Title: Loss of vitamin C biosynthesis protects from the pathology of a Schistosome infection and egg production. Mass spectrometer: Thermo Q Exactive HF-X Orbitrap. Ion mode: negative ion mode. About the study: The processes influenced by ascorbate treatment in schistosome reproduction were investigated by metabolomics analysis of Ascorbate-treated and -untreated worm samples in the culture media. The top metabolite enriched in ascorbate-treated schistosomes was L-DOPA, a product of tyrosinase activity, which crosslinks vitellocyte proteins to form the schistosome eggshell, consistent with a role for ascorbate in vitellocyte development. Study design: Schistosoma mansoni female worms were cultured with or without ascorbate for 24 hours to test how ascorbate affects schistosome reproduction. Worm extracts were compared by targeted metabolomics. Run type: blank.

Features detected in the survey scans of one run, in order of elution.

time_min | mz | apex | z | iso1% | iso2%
12.17 | 253.988 | 2.8e5 | - | - | -
12.17 | 203.057 | 2.6e5 | - | - | -
12.17 | 161.045 | 2.6e5 | - | - | -
12.17 | 99.009 | 1.4e5 | - | - | -
12.17 | 316.890 | 1.3e5 | - | - | -
12.17 | 146.095 | 1.3e5 | - | - | -
12.17 | 457.020 | 1.2e5 | - | - | -
12.17 | 230.076 | 8.9e4 | - | - | -
12.17 | 329.160 | 8.9e4 | - | - | -
12.17 | 349.039 | 7.4e4 | - | - | -
12.19 | 115.921 | 7.9e5 | - | - | -
12.19 | 135.895 | 5.3e5 | - | - | -
12.19 | 164.981 | 3.0e5 | - | - | -
12.19 | 145.131 | 2.1e5 | - | - | -
12.19 | 137.892 | 1.7e5 | - | - | -
12.19 | 132.923 | 1.7e5 | - | - | -
12.19 | 158.939 | 1.1e5 | - | - | -
12.19 | 293.176 | 1.1e5 | - | - | -
12.19 | 201.034 | 8.2e4 | - | - | -
12.19 | 159.893 | 7.8e4 | - | - | -
12.19 | 160.935 | 7.0e4 | - | - | -
12.21 | 192.911 | 1.5e6 | - | - | -
12.21 | 196.903 | 7.0e5 | - | - | -
12.21 | 196.905 | 3.6e5 | - | - | -
12.21 | 274.880 | 3.0e5 | - | - | -
12.21 | 245.023 | 2.3e5 | - | - | -
12.21 | 270.889 | 2.0e5 | - | - | -
12.21 | 193.911 | 8.8e4 | - | - | -
12.21 | 239.140 | 8.6e4 | - | - | -
12.21 | 112.052 | 7.3e4 | - | - | -
12.23 | 194.855 | 3.3e5 | - | - | -
12.23 | 176.895 | 2.1e5 | - | - | -
12.23 | 225.417 | 1.5e5 | - | - | -
12.23 | 145.101 | 1.4e5 | - | - | -
12.23 | 205.054 | 1.2e5 | - | - | -
12.23 | 134.047 | 1.1e5 | - | - | -
12.23 | 137.036 | 9.3e4 | - | - | -
12.23 | 77.040 | 7.8e4 | - | - | -
12.24 | 216.854 | 1.4e5 | - | - | -
12.24 | 351.860 | 8.1e4 | - | - | -
12.24 | 408.899 | 7.0e4 | - | - | -
12.26 | 121.039 | 1.1e5 | - | - | -
12.26 | 145.102 | 8.4e4 | - | - | -
12.28 | 115.040 | 4.8e5 | - | - | -
12.28 | 227.165 | 8.8e4 | - | - | -
12.28 | 290.894 | 7.7e4 | - | - | -
12.30 | 273.883 | 8.3e5 | 1 | 13 | -
12.30 | 114.934 | 7.0e5 | - | - | -
12.30 | 350.860 | 2.9e5 | - | - | -
12.30 | 264.945 | 2.1e5 | - | - | -
12.30 | 132.900 | 2.1e5 | - | - | -
12.30 | 197.910 | 8.1e4 | - | - | -
12.30 | 276.932 | 7.2e4 | - | - | -
12.32 | 164.980 | 4.5e5 | - | - | -
12.32 | 116.905 | 2.2e5 | - | - | -
12.32 | 119.011 | 1.9e5 | - | - | -
12.32 | 197.903 | 8.7e4 | - | - | -
12.32 | 158.950 | 7.3e4 | - | - | -
12.34 | 165.015 | 2.9e5 | - | - | -
12.34 | 194.856 | 2.5e5 | - | - | -
12.34 | 154.966 | 8.9e4 | - | - | -
12.34 | 218.986 | 7.1e4 | - | - | -
12.36 | 225.418 | 1.5e5 | - | - | -
12.38 | 283.258 | 1.4e5 | - | - | -
12.38 | 176.895 | 1.3e5 | - | - | -
12.38 | 140.986 | 7.6e4 | - | - | -
12.40 | 255.225 | 1.3e5 | - | - | -
12.44 | 96.970 | 8.0e5 | - | - | -
12.44 | 255.241 | 1.4e5 | - | - | -
12.45 | 122.025 | 2.7e5 | - | - | -
12.47 | 116.905 | 8.5e4 | - | - | -
12.47 | 315.254 | 7.6e4 | - | - | -
12.49 | 341.192 | 4.0e5 | - | - | -
12.49 | 485.026 | 1.5e5 | - | - | -
12.49 | 118.051 | 1.2e5 | - | - | -
12.49 | 177.040 | 1.0e5 | - | - | -
12.49 | 173.099 | 8.9e4 | - | - | -
12.51 | 165.023 | 2.5e5 | - | - | -
12.51 | 112.937 | 2.3e5 | - | - | -
12.51 | 99.009 | 1.6e5 | - | - | -
12.53 | 121.031 | 5.7e5 | - | - | -
12.53 | 165.058 | 4.4e5 | - | - | -
12.53 | 173.146 | 2.0e5 | - | - | -
12.53 | 76.970 | 2.0e5 | - | - | -
12.53 | 173.109 | 1.5e5 | - | - | -
12.55 | 174.108 | 1.2e6 | - | - | -
12.55 | 195.086 | 2.7e5 | - | - | -
12.55 | 271.081 | 2.5e5 | - | - | -
12.55 | 277.089 | 1.3e5 | - | - | -
12.55 | 391.021 | 9.2e4 | - | - | -
12.55 | 151.061 | 7.6e4 | - | - | -
12.55 | 247.037 | 7.3e4 | - | - | -
12.55 | 209.081 | 7.0e4 | - | - | -
12.57 | 369.198 | 9.0e5 | - | - | -
12.57 | 231.063 | 4.2e5 | - | - | -
12.57 | 407.049 | 1.1e5 | - | - | -
12.57 | 154.967 | 7.7e4 | - | - | -
12.57 | 271.228 | 7.4e4 | - | - | -
12.59 | 156.078 | 3.5e5 | - | - | -
12.59 | 173.957 | 2.3e5 | - | - | -
12.61 | 165.015 | 2.8e5 | - | - | -
12.61 | 194.909 | 2.4e5 | - | - | -
12.63 | 255.108 | 1.4e6 | - | - | -
12.63 | 388.892 | 2.5e5 | - | - | -
12.63 | 178.060 | 2.2e5 | - | - | -
12.63 | 385.172 | 1.6e5 | - | - | -
12.63 | 293.063 | 1.5e5 | - | - | -
12.63 | 370.201 | 1.4e5 | - | - | -
12.63 | 131.085 | 1.4e5 | - | - | -
12.63 | 347.216 | 1.1e5 | - | - | -
12.63 | 258.082 | 8.4e4 | - | - | -
12.63 | 451.201 | 8.4e4 | - | - | -
12.63 | 521.327 | 7.2e4 | - | - | -
12.65 | 168.989 | 1.5e6 | 1 | 5 | -
12.65 | 94.994 | 2.6e5 | - | - | -
12.65 | 174.101 | 2.4e5 | - | - | -
12.65 | 126.056 | 1.6e5 | - | - | -
12.65 | 173.108 | 1.4e5 | - | - | -
12.65 | 233.060 | 1.3e5 | - | - | -
12.66 | 232.979 | 3.4e5 | - | - | -
12.66 | 224.166 | 2.7e5 | - | - | -
12.66 | 237.092 | 1.1e5 | - | - | -
12.66 | 199.098 | 7.4e4 | - | - | -
12.66 | 137.987 | 7.1e4 | - | - | -
12.68 | 101.024 | 1.1e6 | - | - | -
12.68 | 256.111 | 1.3e5 | - | - | -
12.68 | 337.111 | 1.2e5 | - | - | -
12.68 | 225.415 | 1.1e5 | - | - | -
12.68 | 375.066 | 8.0e4 | - | - | -
12.70 | 154.947 | 4.9e5 | - | - | -
12.70 | 147.030 | 1.4e5 | - | - | -
12.70 | 255.308 | 1.4e5 | - | - | -
12.70 | 350.156 | 8.6e4 | - | - | -
12.72 | 191.056 | 1.2e5 | - | - | -
12.72 | 77.040 | 9.8e4 | - | - | -
12.72 | 141.048 | 7.5e4 | - | - | -
12.74 | 165.059 | 3.6e5 | - | - | -
12.74 | 165.015 | 2.4e5 | - | - | -
12.74 | 121.054 | 1.3e5 | - | - | -
12.78 | 283.354 | 8.8e4 | - | - | -
12.78 | 155.038 | 8.3e4 | - | - | -
12.78 | 292.892 | 7.6e4 | - | - | -
12.80 | 174.955 | 1.5e5 | - | - | -
12.80 | 237.092 | 1.1e5 | - | - | -
12.82 | 173.100 | 8.4e4 | - | - | -
12.82 | 96.977 | 7.7e4 | - | - | -
12.84 | 156.991 | 1.6e6 | - | - | -
12.88 | 235.954 | 1.7e5 | - | - | -
12.91 | 232.925 | 3.2e5 | - | - | -
12.91 | 280.983 | 8.8e4 | - | - | -
12.93 | 165.023 | 2.9e5 | - | - | -
12.95 | 101.024 | 1.0e6 | - | - | -
12.95 | 165.059 | 4.0e5 | - | - | -
12.95 | 286.912 | 1.5e5 | - | - | -
12.95 | 264.945 | 1.2e5 | - | - | -
12.97 | 164.980 | 4.7e5 | 1 | 8 | -
12.97 | 165.032 | 7.2e4 | - | - | -
12.99 | 255.159 | 1.1e5 | - | - | -
12.99 | 279.233 | 9.3e4 | - | - | -
13.01 | 155.038 | 8.5e4 | - | - | -
13.01 | 283.354 | 8.0e4 | - | - | -
13.01 | 180.088 | 7.7e4 | - | - | -
13.03 | 94.993 | 3.1e5 | - | - | -
13.05 | 164.980 | 3.9e5 | - | - | -
13.05 | 99.009 | 1.2e5 | - | - | -
13.05 | 154.966 | 9.5e4 | - | - | -
13.07 | 165.015 | 2.9e5 | - | - | -
13.07 | 288.909 | 8.0e4 | - | - | -
13.11 | 76.970 | 1.6e5 | - | - | -
13.11 | 223.020 | 1.6e5 | - | - | -
13.11 | 265.148 | 8.1e4 | - | - | -
13.12 | 99.009 | 1.6e5 | - | - | -
13.14 | 166.054 | 6.9e5 | - | - | -
13.14 | 100.986 | 1.5e5 | - | - | -
13.16 | 94.993 | 3.2e5 | - | - | -
13.16 | 165.015 | 2.5e5 | - | - | -
13.16 | 255.310 | 1.4e5 | - | - | -
13.16 | 194.910 | 1.4e5 | - | - | -
13.16 | 119.060 | 1.4e5 | - | - | -
13.16 | 121.055 | 1.1e5 | - | - | -
13.16 | 77.040 | 9.1e4 | - | - | -
13.18 | 137.003 | 1.5e6 | - | - | -
13.18 | 101.024 | 1.1e6 | - | - | -
13.18 | 164.980 | 4.3e5 | - | - | -
13.18 | 158.989 | 1.6e5 | - | - | -
13.18 | 121.004 | 1.3e5 | - | - | -
13.18 | 100.004 | 7.6e4 | - | - | -
13.18 | 194.855 | 7.5e4 | - | - | -
13.20 | 119.011 | 1.7e5 | - | - | -
13.20 | 165.024 | 1.4e5 | - | - | -
13.20 | 225.417 | 9.7e4 | - | - | -
13.20 | 283.175 | 8.5e4 | - | - | -
13.20 | 302.948 | 7.5e4 | - | - | -
13.22 | 94.994 | 2.4e5 | - | - | -
13.22 | 255.157 | 1.5e5 | - | - | -
13.22 | 255.225 | 1.2e5 | - | - | -
13.22 | 204.971 | 8.2e4 | - | - | -
13.24 | 141.019 | 7.9e4 | - | - | -
13.26 | 255.227 | 9.5e4 | - | - | -
13.28 | 140.035 | 8.1e4 | - | - | -
